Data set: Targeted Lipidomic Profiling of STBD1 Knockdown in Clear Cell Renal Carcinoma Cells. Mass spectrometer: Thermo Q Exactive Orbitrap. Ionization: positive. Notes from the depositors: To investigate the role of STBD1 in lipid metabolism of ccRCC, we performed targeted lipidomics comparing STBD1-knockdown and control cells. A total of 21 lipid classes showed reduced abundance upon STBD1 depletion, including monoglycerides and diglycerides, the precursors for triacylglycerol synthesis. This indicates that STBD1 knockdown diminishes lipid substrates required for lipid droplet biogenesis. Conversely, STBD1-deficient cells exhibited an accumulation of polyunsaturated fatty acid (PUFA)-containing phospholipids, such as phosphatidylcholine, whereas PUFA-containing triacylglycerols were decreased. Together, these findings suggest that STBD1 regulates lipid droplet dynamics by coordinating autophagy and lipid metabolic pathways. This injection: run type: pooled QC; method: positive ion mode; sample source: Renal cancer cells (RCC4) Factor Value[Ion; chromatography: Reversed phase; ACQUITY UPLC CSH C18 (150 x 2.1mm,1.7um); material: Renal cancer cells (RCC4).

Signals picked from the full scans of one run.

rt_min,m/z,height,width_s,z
13.00,264.2680,1.3e5,10,-
13.00,636.6288,1.2e5,8,-
13.00,628.6007,7.5e4,6,-
13.00,894.6927,6.9e4,16,1
13.00,502.3163,6.2e4,14,1
13.00,919.6552,5.6e4,9,-
13.00,313.2372,5.3e4,42,-
13.00,384.3344,5.0e4,36,-
13.00,584.4736,4.8e4,21,-
13.00,246.2425,4.5e4,13,-
13.00,228.2320,4.4e4,19,-
13.00,299.2216,4.3e4,32,-
13.00,377.3259,3.7e4,19,-
13.00,309.2058,3.7e4,14,-
13.00,747.6099,3.6e4,41,-
13.03,1456.2859,6.2e5,6,1
13.03,666.6508,4.3e5,6,1
13.03,1266.2017,2.7e5,6,1
13.03,680.6663,2.6e5,6,1
13.03,896.7105,2.5e5,21,1
13.03,723.7338,2.4e5,6,1
13.03,709.7182,1.9e5,6,1
13.03,745.7661,1.4e5,10,1
13.03,614.6238,1.1e5,6,-
13.03,290.2689,1.0e5,37,-
13.03,208.6661,8.1e4,6,-
13.03,586.5919,6.9e4,6,-
13.03,677.7289,6.4e4,6,-
13.03,228.1046,6.1e4,14,-
13.03,459.2490,6.0e4,16,-
13.03,873.6154,5.3e4,9,-
13.03,787.6052,5.2e4,37,-
13.03,302.3052,5.0e4,14,-
13.03,277.2160,4.4e4,16,-
13.03,318.3002,4.0e4,14,-
13.03,208.9170,3.7e4,6,-
13.05,395.4054,6.1e5,94,-
13.05,856.7353,4.7e5,6,-
13.05,902.6651,3.5e5,8,1
13.05,913.8184,2.9e5,8,1
13.05,892.6378,2.0e5,10,1
13.05,899.8028,1.7e5,6,-
13.05,656.6342,1.2e5,6,-
13.05,679.7192,1.1e5,59,1
13.05,835.6168,1.0e5,6,-
13.05,665.6920,8.8e4,6,-
13.05,1038.6416,7.8e4,6,1
13.05,857.5627,6.1e4,6,-
13.05,554.5876,5.9e4,21,-
13.05,299.2580,5.3e4,39,-
13.05,933.5982,5.2e4,6,-
13.05,428.3847,5.2e4,13,-
13.05,205.8909,5.0e4,6,-
13.05,964.6373,4.5e4,8,-
13.05,685.5508,4.4e4,18,-
13.05,488.3010,4.3e4,13,-
13.05,1028.6145,4.2e4,6,-
13.05,265.0033,4.0e4,13,-
13.05,408.3685,3.7e4,42,-
13.05,488.3949,3.6e4,37,-
13.05,217.1949,3.6e4,16,-
13.05,791.5667,3.6e4,13,-
13.08,824.6147,2.0e5,10,1
13.08,696.6267,1.6e5,10,1
13.08,674.6445,1.3e5,6,1
13.08,907.6476,7.3e4,16,-
13.08,661.6123,5.1e4,8,-
13.08,283.1751,4.3e4,42,-
13.08,429.4055,3.9e4,16,-
13.11,846.5950,9.2e4,8,1
13.11,684.6507,8.9e4,8,-
13.11,701.7029,4.5e4,6,-
13.11,921.6641,4.2e4,14,-
13.16,807.5416,1.2e5,9,-
13.19,907.3318,6.6e5,8,-
13.19,920.2741,3.9e5,8,1
13.19,621.7027,1.5e5,8,-
13.19,338.0926,1.0e5,37,-
13.19,250.1776,1.0e5,9,-
13.19,424.8965,8.0e4,14,-
13.19,394.3528,7.6e4,27,-
13.19,570.5471,6.3e4,16,-
13.19,293.2109,6.0e4,61,-
13.19,687.2025,5.9e4,20,-
13.19,389.4095,5.5e4,16,-
13.21,907.1669,8.4e5,6,1
13.21,891.2340,5.8e5,6,1
13.21,905.2609,5.7e5,6,-
13.21,429.0887,3.1e5,6,-
13.21,226.8109,2.8e5,6,2
13.21,907.3803,2.8e5,6,1
13.21,355.0696,2.2e5,6,-
13.21,227.0607,2.1e5,6,-
13.21,226.5612,2.0e5,6,-
13.21,216.9226,1.6e5,14,-
13.21,889.2337,1.6e5,6,-
13.21,890.2335,1.5e5,6,-
13.21,226.4346,1.4e5,6,-
13.21,811.7860,1.4e5,116,1
13.21,685.4363,1.4e5,38,-
13.21,226.6860,1.2e5,6,-
13.21,226.4400,1.1e5,6,-
13.21,903.2942,1.1e5,6,-
13.21,425.1976,9.4e4,19,-
13.21,253.2161,9.2e4,22,-
13.21,430.9139,8.9e4,16,-
13.21,226.9365,8.3e4,6,-
13.21,314.2686,8.3e4,11,-
13.21,551.5035,6.5e4,16,-
13.21,243.9415,5.4e4,14,-
13.21,206.1904,5.3e4,13,-
13.21,215.1275,5.3e4,25,-
13.21,233.1898,4.8e4,14,-
13.24,817.7159,5.6e5,14,1
13.24,633.5424,1.4e5,11,-
13.24,641.6714,1.1e5,8,-
13.24,834.7185,5.6e4,11,-
13.24,414.8679,5.1e4,12,-
13.24,267.2317,4.9e4,13,-
13.26,659.5584,6.6e4,11,-
13.29,829.6532,7.7e4,7,-
13.29,407.3329,7.1e4,226,-
13.29,695.6830,5.9e4,7,-
13.32,862.7115,4.1e5,7,1
13.32,688.6006,1.8e5,7,-
13.32,840.7311,1.7e5,7,1
13.32,678.6759,6.1e4,5,-
13.32,1164.8355,5.6e4,7,-
13.32,409.9315,5.1e4,33,2
13.32,751.7650,4.3e4,7,-
13.32,680.7232,4.2e4,35,-
13.34,773.6273,1.6e5,12,-
13.34,768.6721,1.1e5,8,1
13.34,694.6825,7.6e4,7,-
13.34,884.7115,5.6e4,16,1
13.37,826.7134,6.2e4,7,-
13.37,858.6950,3.6e4,18,-
13.40,852.6696,3.0e5,7,1
13.40,904.6833,1.5e5,7,1
13.40,894.6550,1.3e5,7,1
13.40,921.6661,1.1e5,10,1
13.40,662.5859,5.8e4,7,-
13.40,473.2653,4.5e4,33,-
13.40,828.6851,4.2e4,32,-
13.40,792.8140,4.2e4,35,-
13.40,239.2249,3.8e4,25,-
13.40,829.7180,3.6e4,10,-
13.43,932.7552,9.4e4,7,-
13.43,746.6641,8.1e4,8,1
13.43,706.6711,6.6e4,8,-
13.46,684.6276,5.0e5,8,1
13.46,691.7449,3.7e5,8,1
13.46,662.6458,2.0e5,8,1
13.46,644.6351,1.8e5,8,1
13.46,716.6537,1.5e5,8,1
13.46,676.6613,1.4e5,8,1
13.46,536.5775,6.6e4,8,-
13.48,668.6564,1.3e5,7,1
13.48,690.6380,1.3e5,8,1
13.48,807.5432,6.8e4,7,-
13.48,842.6650,3.9e4,10,1
13.51,829.6893,8.3e4,8,-
13.54,848.6965,6.4e5,7,1
13.54,618.6196,6.4e5,7,1
13.54,636.6303,5.4e5,7,1
13.54,826.7148,2.4e5,7,1
13.54,808.7039,1.2e5,7,1
13.54,674.5861,8.1e4,7,-
13.54,958.7710,6.8e4,7,1
13.54,707.5936,5.0e4,5,-
13.57,688.6232,1.2e5,7,1
13.57,816.6496,6.9e4,10,1
13.57,815.7035,5.8e4,18,-
13.57,648.6307,5.3e4,9,-
13.59,1002.7837,1.0e5,7,1
13.59,786.6386,8.4e4,15,1
13.59,1024.7655,7.9e4,7,1
13.59,640.6020,5.9e4,7,-
13.59,600.6091,5.1e4,7,-
13.59,720.6491,3.7e4,7,-
13.68,536.5772,2.9e5,8,1
13.68,920.2761,1.5e5,7,1
13.68,947.2857,4.1e4,7,-
13.71,605.5487,6.1e5,6,1
13.71,1230.1191,2.8e5,6,1
13.71,226.9514,2.7e5,146,-
13.71,846.2939,1.5e5,6,1
13.71,830.6993,1.5e5,20,1
13.71,1444.4035,1.3e5,6,-
13.71,916.7085,1.2e5,6,1
13.71,437.1939,1.1e5,44,-
13.71,1442.4014,9.0e4,6,-
13.71,800.6605,8.5e4,6,1
13.71,420.8850,8.0e4,29,-
13.71,930.7259,7.7e4,8,1
13.71,805.6162,6.0e4,8,1
13.71,856.7162,5.7e4,17,1
13.71,685.5511,4.8e4,38,1
13.71,460.2697,4.1e4,11,-
13.71,944.7423,3.8e4,17,-
13.71,498.9013,3.8e4,16,-
13.71,269.2475,3.7e4,36,-
13.73,642.6036,5.9e5,7,1
13.73,341.3050,4.6e5,7,1
13.73,673.5745,4.3e5,10,1
13.73,705.5177,3.2e5,8,1
13.73,288.9219,2.6e5,57,-
13.73,695.6812,1.7e5,7,1
13.73,709.5294,1.4e5,7,1
13.73,783.5347,1.3e5,7,1
13.73,777.5172,1.2e5,7,1
13.73,396.4088,9.3e4,113,-
13.73,732.5339,8.0e4,7,-
13.73,845.5043,6.4e4,7,-
13.73,773.5066,6.2e4,7,1
13.73,804.6842,5.7e4,18,-
13.73,767.5155,5.4e4,7,-
13.73,228.1958,5.1e4,15,-
13.73,738.5451,4.8e4,7,-
13.73,523.6016,4.2e4,36,-
13.73,790.4952,4.1e4,7,-
13.73,576.4177,4.1e4,10,-
13.73,600.4686,3.8e4,35,-
13.73,919.5092,3.7e4,7,-
13.73,408.3687,3.7e4,17,-
13.76,788.6529,9.8e4,10,1
13.76,646.5592,5.7e4,7,-
13.76,516.3328,3.9e4,35,-
13.79,699.5904,1.8e5,8,1
13.79,631.5639,1.4e5,13,1
13.79,921.7126,3.9e4,10,-
13.82,845.8809,2.4e5,7,1
13.82,964.9014,1.9e5,8,1
13.82,686.6429,9.2e4,7,-
13.82,949.6973,4.9e4,7,-
13.87,898.7268,4.3e5,22,1
13.87,936.6851,3.7e4,18,-
13.87,239.2247,3.6e4,6,-
13.90,638.6450,3.3e5,6,-
13.90,660.6270,3.0e5,6,-
13.90,850.7114,1.9e5,6,1
13.90,846.6954,1.6e5,18,1
13.90,760.6790,1.3e5,6,-
13.90,920.7083,6.7e4,18,-
13.90,277.2160,5.5e4,19,-
13.90,213.1120,4.2e4,16,-
13.92,979.2806,7.0e5,8,-
13.92,872.7103,5.6e5,21,1
13.92,980.1953,5.1e5,8,1
13.92,981.3632,4.9e5,6,1
13.92,995.2946,4.0e5,8,1
13.92,980.3603,3.8e5,8,-
13.92,963.2520,1.8e5,8,-
13.92,245.0657,1.6e5,8,-
13.92,894.6919,1.3e5,13,1
13.92,267.1952,1.0e5,16,-
13.92,454.2325,9.3e4,147,-
13.92,352.8976,9.1e4,100,-
13.92,800.6897,7.4e4,14,-
13.92,252.2035,6.4e4,14,-
13.92,527.4352,6.1e4,11,-
13.92,243.9415,5.8e4,8,-
13.92,377.3264,4.8e4,16,-
13.92,265.1798,4.4e4,31,-
13.95,981.1742,7.5e5,8,1
13.95,981.3842,7.2e5,6,1
13.95,676.6605,6.3e5,8,1
13.95,965.2519,5.1e5,8,1
13.95,406.3293,2.9e5,168,-
13.95,964.2541,2.8e5,6,-
13.95,994.2936,2.7e5,8,-
13.95,245.3152,2.7e5,8,-
13.95,429.0885,2.6e5,6,-
13.95,981.1441,2.4e5,6,1
13.95,279.2318,1.8e5,32,-
13.95,245.5650,1.8e5,8,-
13.95,503.1075,1.7e5,6,-
13.95,452.3946,1.1e5,14,-
13.95,223.1688,9.3e4,9,-
13.95,255.2315,8.5e4,18,-
13.95,922.7252,8.5e4,9,-
13.95,245.1898,8.4e4,6,-
13.95,245.4407,7.6e4,6,-
13.95,610.1848,7.3e4,16,-
13.95,686.4398,7.3e4,14,-
13.95,304.2999,6.7e4,11,-
13.95,226.1798,6.6e4,13,-
13.95,789.6196,6.2e4,16,-
13.95,761.2209,6.1e4,14,-
13.95,341.2322,5.9e4,21,-
13.95,298.2455,5.6e4,14,-
13.95,327.2162,4.9e4,13,-
13.97,658.6498,4.6e5,8,1
13.97,395.9071,3.6e5,108,-
13.97,856.6788,2.0e5,10,1
13.97,935.6802,6.0e4,29,1
13.97,239.1486,5.8e4,19,-
13.97,283.2630,5.2e4,14,-
13.97,552.5068,3.9e4,16,-
14.00,814.6754,8.6e4,10,-
14.00,603.5353,4.8e4,23,1
14.03,840.7288,4.6e5,6,1
14.03,852.6458,3.9e5,10,1
14.03,874.6267,2.6e5,10,1
14.03,740.6142,2.1e5,6,1
14.03,822.7187,1.9e5,6,1
14.03,656.6316,1.5e5,16,1
14.03,730.5851,1.5e5,6,1
14.03,264.2678,8.6e4,6,-
14.03,577.5194,7.8e4,19,-
14.03,942.6148,7.6e4,8,-
14.03,460.2697,5.0e4,10,-
14.03,734.5970,4.4e4,6,-
14.03,628.5001,4.2e4,15,-
14.03,932.5858,3.7e4,10,-
14.03,474.2854,3.7e4,8,-
14.03,951.7018,3.6e4,8,-
14.06,694.6820,6.7e5,6,1
14.06,688.6004,6.2e5,8,1
14.06,737.7496,6.2e5,6,1
14.06,708.6979,2.6e5,6,-
14.06,723.7340,1.9e5,6,1
14.06,614.6238,1.5e5,8,1
14.06,689.6447,7.4e4,8,1
14.06,473.2646,6.7e4,8,-
14.06,792.8139,4.1e4,32,-
14.08,712.6813,8.0e4,7,-
14.08,734.6638,5.0e4,7,-
14.14,690.5822,1.1e5,7,1
14.17,819.6329,1.1e5,21,1
14.17,835.6075,3.7e4,13,-
14.22,1517.4241,5.0e4,5,-
14.28,801.6598,5.4e4,10,1
14.31,700.6590,2.2e5,7,1
14.31,678.6773,2.0e5,7,1
14.31,949.6966,6.0e4,23,-
14.33,960.7851,3.1e5,7,1
14.33,938.8036,7.1e4,7,1
14.36,612.6449,7.6e5,8,1
14.36,864.7273,2.2e5,8,1
14.36,719.7755,1.4e5,8,1
14.36,994.2945,1.2e5,7,1
14.36,842.7453,1.2e5,8,1
14.36,817.6111,1.1e5,7,-
14.36,795.6302,6.5e4,7,-
14.36,593.6713,5.4e4,8,-
14.39,986.8005,3.0e5,8,1
14.39,690.6164,1.3e5,7,1
14.39,964.8188,8.7e4,8,-
14.39,1022.3069,4.8e4,8,1
14.39,982.7848,4.2e4,10,1
14.42,744.6852,9.6e4,8,1
14.42,704.6925,7.1e4,8,1
14.44,920.3128,1.1e5,7,1
14.47,718.6694,7.1e4,8,1
14.47,978.7323,4.3e4,7,-
14.50,564.6088,4.3e4,7,-
14.53,686.6428,5.4e5,6,1
14.53,646.6504,2.1e5,6,1
14.53,664.6608,1.9e5,6,1
14.53,716.6527,1.0e5,6,-
14.56,579.6187,2.3e5,6,-
14.58,1054.1473,1.9e5,6,-
14.58,828.6922,1.3e5,8,1
14.58,230.2475,8.1e4,10,-
14.58,355.2840,8.0e4,225,-
14.58,849.6228,7.8e4,13,-
14.58,408.3681,7.7e4,10,-
14.58,685.5500,7.2e4,10,-
14.58,350.2667,6.5e4,76,-
14.58,313.2373,5.5e4,21,-
14.58,369.3515,5.1e4,13,-
14.58,385.2942,4.2e4,59,-
14.58,708.5142,4.1e4,15,-
14.58,624.8481,4.0e4,10,-
14.58,666.5065,3.9e4,11,-
14.58,279.1952,3.7e4,11,-
14.58,488.8730,3.6e4,45,-
14.58,611.1853,3.6e4,19,-
14.61,1056.1790,6.7e5,6,1
14.61,1039.2709,6.2e5,6,1
14.61,1053.2986,5.8e5,6,-
14.61,1056.3903,5.5e5,6,1
14.61,1068.3118,4.1e5,6,1
14.61,1056.4474,2.8e5,6,-
14.61,1038.2713,2.4e5,6,-
14.61,263.8197,2.4e5,6,-
14.61,1037.2690,2.2e5,6,-
14.61,429.0887,2.0e5,6,-
14.61,833.6480,1.7e5,8,1
14.61,355.0698,1.7e5,6,-
14.61,1051.3359,1.5e5,6,-
14.61,503.1074,1.5e5,6,-
14.61,1076.2247,1.4e5,6,1
14.61,264.0694,1.4e5,6,-
14.61,263.5703,1.3e5,6,-
14.61,362.9261,1.0e5,13,-
14.61,413.2664,9.9e4,89,-
14.61,263.3222,9.8e4,6,-
14.61,445.1203,9.7e4,6,-
